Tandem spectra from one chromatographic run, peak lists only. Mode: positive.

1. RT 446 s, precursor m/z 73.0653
• 51.4966 : 7
• 53.4162 : 10
• 53.9049 : 8
• 55.0550 : 14
• 55.4676 : 8
• 56.0501 : 13
• 64.8016 : 9
• 67.3135 : 8
• 73.0654 : 100

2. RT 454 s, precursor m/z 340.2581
• 75.8981 : 5
• 114.0916 : 35
• 149.0230 : 8
• 190.8810 : 6
• 209.1647 : 39
• 227.1759 : 22
• 322.2477 : 100
• 340.2563 : 51

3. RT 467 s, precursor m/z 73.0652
• 55.0550 : 22
• 60.2642 : 13
• 61.8010 : 14
• 73.0652 : 100

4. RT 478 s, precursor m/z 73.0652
• 50.3789 : 16
• 53.4184 : 17
• 55.0548 : 21
• 60.2642 : 14
• 70.5746 : 16
• 73.0651 : 100

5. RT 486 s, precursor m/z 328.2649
• 75.0266 : 25
• 93.0368 : 11
• 98.9843 : 100
• 211.0747 : 36
• 253.0864 : 8
• 304.2308 : 5

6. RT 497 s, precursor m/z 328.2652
• 75.0265 : 73
• 93.0369 : 24
• 98.9843 : 100
• 117.0729 : 15
• 286.2203 : 7
• 304.2300 : 13

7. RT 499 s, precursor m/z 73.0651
• 73.0287 : 16
• 73.0653 : 100

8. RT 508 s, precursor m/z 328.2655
• 75.0266 : 100
• 93.0369 : 38
• 98.9844 : 78
• 117.0730 : 22
• 286.2201 : 11
• 304.2299 : 20

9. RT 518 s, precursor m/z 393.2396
• 57.0705 : 7
• 75.0266 : 6
• 79.9377 : 6
• 79.9596 : 5
• 98.9845 : 6
• 107.0865 : 5
• 114.0914 : 10
• 149.0231 : 100
• 150.0266 : 12
• 155.0097 : 19
• 240.8615 : 5
• 279.0924 : 18

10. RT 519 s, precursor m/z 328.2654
• 75.0266 : 100
• 93.0369 : 42
• 98.9843 : 47
• 117.0729 : 25
• 286.2184 : 10
• 304.2290 : 23

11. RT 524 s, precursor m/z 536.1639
• 73.0472 : 14
• 148.8170 : 8
• 149.0447 : 43
• 151.9017 : 7
• 163.1244 : 9
• 167.0553 : 11
• 174.7940 : 7
• 184.0735 : 13
• 281.0513 : 45
• 287.2702 : 7
• 291.6938 : 8
• 299.0603 : 100
• 332.1079 : 7
• 344.9734 : 13
• 406.8350 : 7
• 448.7523 : 8
• 451.4536 : 8

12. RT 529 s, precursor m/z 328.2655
• 75.0265 : 100
• 93.0369 : 29
• 98.9843 : 33
• 117.0729 : 21
• 286.2187 : 10
• 304.2295 : 16

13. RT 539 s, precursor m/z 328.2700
• 75.0265 : 100
• 93.0369 : 38
• 98.9843 : 48
• 117.0730 : 27
• 286.2183 : 13
• 304.2290 : 24
• 305.2329 : 4

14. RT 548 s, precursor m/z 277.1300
• 105.0182 : 5
• 114.0915 : 4
• 115.0391 : 16
• 129.0180 : 18
• 133.0491 : 10
• 157.0492 : 100

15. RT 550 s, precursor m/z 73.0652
• 51.8617 : 16
• 52.4480 : 17
• 60.2628 : 24
• 62.5341 : 18
• 64.0755 : 18
• 66.1769 : 19
• 69.2422 : 17
• 73.0653 : 100

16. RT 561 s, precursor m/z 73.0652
• 56.0501 : 11
• 73.0653 : 100

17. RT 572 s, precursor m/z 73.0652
• 51.4991 : 7
• 51.7334 : 9
• 56.0503 : 9
• 57.0710 : 8
• 57.2125 : 9
• 60.2243 : 8
• 73.0653 : 100

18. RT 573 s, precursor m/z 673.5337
• 75.0266 : 100
• 93.0368 : 28
• 117.0729 : 32
• 286.2197 : 11
• 304.2295 : 31
• 328.2677 : 13

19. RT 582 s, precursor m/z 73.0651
• 65.3039 : 19
• 73.0652 : 100

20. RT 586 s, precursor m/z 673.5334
• 75.0266 : 100
• 93.0369 : 27
• 117.0730 : 41
• 286.2189 : 13
• 304.2296 : 25
• 328.2654 : 14

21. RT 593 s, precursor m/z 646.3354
• 75.0266 : 100
• 93.0369 : 32
• 117.0731 : 34
• 286.2200 : 13
• 301.1414 : 18
• 304.2301 : 16
• 368.2589 : 6

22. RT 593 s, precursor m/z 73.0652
• 53.4151 : 10
• 53.8055 : 11
• 59.2268 : 13
• 60.2645 : 18
• 60.4675 : 11
• 70.2962 : 12
• 73.0652 : 100

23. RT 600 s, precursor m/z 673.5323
• 75.0265 : 100
• 93.0367 : 26
• 117.0728 : 42
• 286.2202 : 12
• 304.2301 : 22
• 328.2658 : 10

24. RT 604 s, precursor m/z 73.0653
• 50.2784 : 12
• 50.6377 : 13
• 63.0498 : 14
• 64.7884 : 13
• 65.8124 : 13
• 68.8205 : 12
• 73.0651 : 100

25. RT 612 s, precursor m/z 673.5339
• 75.0266 : 100
• 93.0369 : 31
• 117.0730 : 48
• 286.2185 : 15
• 304.2294 : 27
• 328.2643 : 11

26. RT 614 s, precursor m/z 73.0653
• 53.4161 : 15
• 54.1504 : 14
• 57.4115 : 15
• 60.2634 : 16
• 67.8739 : 17
• 73.0652 : 100

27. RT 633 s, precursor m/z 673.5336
• 75.0265 : 100
• 93.0369 : 33
• 117.0729 : 39
• 286.2188 : 12
• 304.2291 : 24
• 328.2646 : 10

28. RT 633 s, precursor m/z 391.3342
• 71.0860 : 4
• 75.0266 : 43
• 93.0371 : 13
• 114.0914 : 5
• 117.0730 : 15
• 148.8163 : 4
• 149.0229 : 100
• 286.2198 : 14
• 304.2296 : 26
• 305.2321 : 4

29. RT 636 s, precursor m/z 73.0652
• 50.7880 : 10
• 73.0655 : 100

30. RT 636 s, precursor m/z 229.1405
• 62.0242 : 6
• 90.0258 : 5
• 95.0857 : 15
• 109.1008 : 8
• 180.0526 : 6
• 206.9401 : 7
• 229.1407 : 100

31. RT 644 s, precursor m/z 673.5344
• 75.0266 : 100
• 93.0370 : 31
• 117.0730 : 41
• 286.2192 : 17
• 304.2285 : 17
• 328.2672 : 7

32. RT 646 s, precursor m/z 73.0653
• 50.6576 : 11
• 57.0703 : 22
• 59.7139 : 11
• 73.0652 : 100

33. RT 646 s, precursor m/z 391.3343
• 75.0266 : 39
• 93.0370 : 10
• 114.0909 : 6
• 117.0731 : 9
• 149.0229 : 100
• 280.7710 : 4
• 286.2210 : 9
• 304.2303 : 19

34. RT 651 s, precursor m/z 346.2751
• 75.0265 : 100
• 93.0369 : 24
• 117.0729 : 21
• 242.2292 : 4
• 286.2187 : 52
• 287.2212 : 8
• 304.2291 : 52
• 305.2318 : 7

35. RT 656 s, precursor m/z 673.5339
• 75.0266 : 100
• 93.0369 : 33
• 117.0730 : 41
• 267.1225 : 5
• 286.2185 : 15
• 304.2293 : 26
• 323.1857 : 6
• 328.2649 : 12

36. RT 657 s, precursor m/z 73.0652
• 54.0259 : 13
• 55.0548 : 20
• 56.1710 : 16
• 59.7085 : 17
• 69.5498 : 17
• 73.0652 : 100

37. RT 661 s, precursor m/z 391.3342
• 57.0706 : 6
• 75.0265 : 48
• 76.9315 : 4
• 90.0234 : 5
• 93.0370 : 10
• 114.0913 : 8
• 117.0730 : 20
• 149.0230 : 100
• 165.8249 : 5
• 186.2218 : 6
• 286.2192 : 8
• 304.2290 : 29
• 308.9570 : 5

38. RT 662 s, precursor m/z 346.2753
• 75.0265 : 100
• 93.0368 : 30
• 117.0729 : 22
• 230.2106 : 4
• 242.2289 : 5
• 286.2188 : 44
• 287.2213 : 6
• 304.2291 : 54
• 305.2312 : 11

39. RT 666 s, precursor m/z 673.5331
• 75.0265 : 100
• 93.0369 : 33
• 117.0728 : 38
• 286.2189 : 12
• 304.2293 : 26
• 328.2663 : 8
• 360.2366 : 5

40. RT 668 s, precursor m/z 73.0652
• 50.3881 : 17
• 51.7396 : 16
• 63.6200 : 20
• 73.0653 : 100

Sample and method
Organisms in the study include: Bacteria, Fungi
Instrument: Q Exactive Plus
Material: building material coupon swab
Setting: high humidity chamber (94% relative humidity)
Study: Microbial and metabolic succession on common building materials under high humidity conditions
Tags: metabolomics, built environment
MassIVE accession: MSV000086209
